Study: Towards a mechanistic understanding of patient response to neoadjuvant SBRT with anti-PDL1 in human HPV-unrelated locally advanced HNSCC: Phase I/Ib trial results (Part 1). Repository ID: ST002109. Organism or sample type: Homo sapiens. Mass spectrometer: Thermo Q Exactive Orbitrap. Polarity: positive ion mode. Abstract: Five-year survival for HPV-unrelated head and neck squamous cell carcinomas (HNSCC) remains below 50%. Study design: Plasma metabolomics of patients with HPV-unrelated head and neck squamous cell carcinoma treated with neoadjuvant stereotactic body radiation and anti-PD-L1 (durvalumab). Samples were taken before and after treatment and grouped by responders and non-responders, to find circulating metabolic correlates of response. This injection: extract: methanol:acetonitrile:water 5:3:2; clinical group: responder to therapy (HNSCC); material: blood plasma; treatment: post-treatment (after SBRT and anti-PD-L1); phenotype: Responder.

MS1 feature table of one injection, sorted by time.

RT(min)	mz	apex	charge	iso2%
1.86	312.217	2.0e5	-	-
1.86	143.082	2.0e5	-	-
1.86	69.046	1.7e5	-	-
1.86	198.149	1.5e5	-	-
1.86	195.993	1.4e5	-	-
1.86	83.486	1.3e5	-	-
1.86	656.225	1.3e5	1	-
1.86	102.536	1.2e5	-	-
1.86	464.131	1.2e5	-	-
1.86	186.222	1.1e5	-	-
1.86	135.117	1.1e5	-	-
1.86	199.180	1.0e5	-	-
1.86	167.998	8.7e4	-	-
1.86	95.086	8.5e4	-	-
1.86	127.050	8.4e4	-	-
1.86	229.143	7.8e4	-	-
1.86	187.134	7.8e4	-	-
1.86	125.082	5.7e4	-	-
1.87	268.104	2.4e5	-	-
1.87	85.068	1.1e5	-	-
1.87	271.227	7.6e4	-	-
1.87	98.061	5.9e4	-	-
1.87	264.090	5.5e4	-	-
1.87	281.051	5.3e4	-	-
1.87	582.207	2.4e5	1	-
1.87	568.340	2.1e5	-	-
1.87	355.070	1.8e5	-	-
1.87	629.195	1.6e5	-	-
1.87	83.081	1.3e5	-	-
1.87	388.316	1.3e5	-	-
1.87	508.188	1.3e5	-	-
1.87	630.192	1.3e5	-	-
1.87	146.081	1.2e5	-	-
1.87	166.086	1.0e5	-	-
1.87	216.159	1.0e5	-	-
1.87	188.164	7.7e4	-	-
1.87	183.102	7.3e4	-	-
1.87	298.082	5.4e4	-	-
1.87	173.078	5.2e4	-	-
1.88	190.071	2.2e5	-	-
1.88	186.149	2.2e5	-	-
1.88	146.060	1.9e5	-	-
1.88	199.169	1.6e5	-	-
1.88	170.154	1.1e5	-	-
1.88	169.122	1.0e5	-	-
1.88	227.164	7.4e4	-	-
1.88	179.143	6.2e4	-	-
1.88	610.183	5.8e4	-	-
1.88	153.066	5.5e4	-	-
1.88	120.081	4.9e4	-	-
1.88	356.243	4.7e4	-	-
1.88	146.980	1.1e5	-	-
1.89	219.123	1.3e5	-	-
1.89	223.169	8.5e4	-	-
1.89	117.066	6.6e4	-	-
1.89	288.160	6.1e4	-	-
1.89	94.547	5.5e4	-	-
1.89	96.045	5.3e4	-	-
1.89	297.242	4.9e4	-	-
1.90	176.071	1.4e5	-	-
1.90	107.071	1.4e5	-	-
1.90	110.060	1.3e5	-	-
1.90	130.065	9.1e4	-	-
1.90	89.060	8.7e4	-	-
1.90	276.175	7.9e4	-	-
1.90	212.201	5.8e4	-	-
1.90	194.154	5.4e4	-	-
1.90	70.066	5.1e4	-	-
1.90	87.092	4.6e4	-	-
1.90	73.048	4.6e4	-	-
1.90	174.012	4.6e4	-	-
1.90	194.081	4.2e4	-	-
1.90	299.079	4.0e4	-	-
1.90	86.097	2.8e5	-	-
1.90	585.270	1.4e5	1	-
1.90	142.123	1.0e5	-	-
1.90	730.593	9.1e4	-	-
1.90	227.175	6.6e4	-	-
1.90	478.292	6.3e4	-	-
1.90	465.128	6.2e4	-	-
1.90	356.070	5.4e4	-	-
1.90	207.174	4.5e4	-	-
1.90	120.066	4.4e4	-	-
1.90	193.122	4.2e4	-	-
1.90	382.271	4.2e4	-	-
1.90	299.258	3.8e4	-	-
1.90	170.117	3.5e4	-	-
1.91	358.258	1.3e5	-	-
1.91	810.410	5.9e4	-	-
1.91	159.084	5.8e4	-	-
1.91	207.159	5.7e4	-	-
1.91	211.169	5.4e4	-	-
1.91	227.128	4.4e4	-	-
1.91	689.558	2.4e5	-	-
1.91	510.355	2.2e5	1	-
1.91	81.046	1.5e5	-	-
1.91	508.376	1.2e5	-	-
1.91	149.060	1.0e5	-	-
1.91	788.429	9.9e4	1	-
1.91	98.080	8.4e4	-	-
